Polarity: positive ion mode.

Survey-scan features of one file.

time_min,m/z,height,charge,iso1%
0.42,158.965,6.3e1,-,-
0.57,158.963,7.5e1,-,-
0.70,110.001,7.7e2,-,-
0.70,641.878,1.6e2,-,-
0.70,225.989,1.5e2,1,26
0.70,669.833,1.3e2,-,-
0.70,444.825,8.1e1,-,-
0.70,270.950,6.8e1,-,-
0.71,223.989,4.1e2,-,-
0.71,182.963,3.6e2,-,-
0.71,200.974,3.0e2,-,-
0.71,111.009,2.9e2,-,-
0.71,112.007,2.8e2,-,-
0.71,213.917,2.7e2,-,-
0.71,640.881,2.3e2,-,-
0.71,638.885,1.9e2,-,-
0.71,671.837,1.7e2,-,-
0.71,642.875,1.6e2,-,-
0.71,639.885,1.5e2,-,-
0.71,382.929,1.5e2,-,-
0.71,114.989,1.5e2,-,-
0.71,184.963,1.4e2,1,16
0.71,268.949,1.3e2,-,-
0.71,224.991,1.3e2,-,-
0.71,670.839,1.2e2,-,-
0.71,202.973,1.2e2,1,21
0.71,112.969,1.1e2,-,-
0.71,201.975,1.1e2,-,-
0.71,672.831,1.0e2,-,-
0.71,383.930,9.9e1,-,-
0.71,415.880,9.3e1,-,-
0.71,643.869,8.8e1,-,-
0.71,412.922,8.0e1,-,-
0.71,410.924,8.0e1,-,-
0.71,300.904,6.0e1,-,-
0.71,524.903,5.8e1,-,-
0.71,526.903,5.8e1,-,-
0.72,140.963,2.4e2,-,-
0.72,254.943,2.3e2,-,-
0.72,413.879,1.6e2,-,-
0.72,183.965,1.4e2,-,-
0.72,128.021,1.2e2,-,-
0.72,214.920,8.8e1,-,-
0.72,255.943,7.9e1,-,-
0.72,100.026,5.7e1,-,-
0.73,151.037,1.3e2,-,-
0.73,231.928,1.1e2,-,-
0.73,414.879,9.9e1,-,-
0.73,299.904,9.3e1,-,-
0.73,141.962,8.0e1,-,-
0.74,214.915,7.7e1,-,-
0.76,320.866,6.6e2,-,-
0.77,778.644,1.5e2,-,-
0.77,444.798,1.4e2,-,-
0.77,276.875,9.2e1,-,-
0.78,274.876,3.8e2,-,-
0.78,528.756,2.2e2,-,-
0.78,626.690,2.1e2,-,-
0.78,710.654,1.8e2,-,-
0.78,694.680,1.7e2,-,-
0.78,610.719,1.4e2,-,-
0.78,190.915,1.4e2,-,-
0.78,358.837,1.2e2,-,-
0.78,864.599,1.1e2,-,-
0.78,696.678,1.0e2,-,-
0.78,1284.404,7.7e1,-,-
0.78,1134.467,6.6e1,-,-
0.79,290.845,3.4e3,-,-
0.79,634.649,2.4e2,-,-
0.79,464.731,2.1e2,-,-
0.79,800.575,2.0e2,-,-
0.79,616.677,1.8e2,-,-
0.79,794.615,1.6e2,-,-
0.79,878.573,1.5e2,-,-
0.79,884.537,1.4e2,-,-
0.79,784.598,1.4e2,-,-
0.79,702.636,1.2e2,-,-
0.79,1120.456,1.1e2,-,-
0.79,1044.464,8.3e1,-,-
0.79,1208.417,7.5e1,-,-
0.79,1306.352,6.2e1,-,-
0.80,206.881,1.9e3,-,-
0.80,542.729,1.2e3,1,9
0.80,292.847,1.2e3,-,-
0.80,122.923,1.1e3,-,-
0.80,458.768,1.0e3,1,7
0.80,208.886,6.7e2,-,-
0.80,632.652,3.3e2,-,-
0.80,124.923,2.4e2,-,-
0.80,718.611,2.2e2,-,-
0.80,374.811,2.1e2,-,-
0.80,546.730,1.9e2,-,-
0.80,964.534,1.4e2,1,37
0.80,796.616,1.3e2,-,-
0.80,1032.515,1.2e2,-,-
0.80,882.571,7.8e1,-,-
0.80,1174.421,5.7e1,-,-
0.80,1176.421,8.0e1,-,-
0.81,208.972,1.7e3,-,-
0.81,212.850,4.4e2,-,-
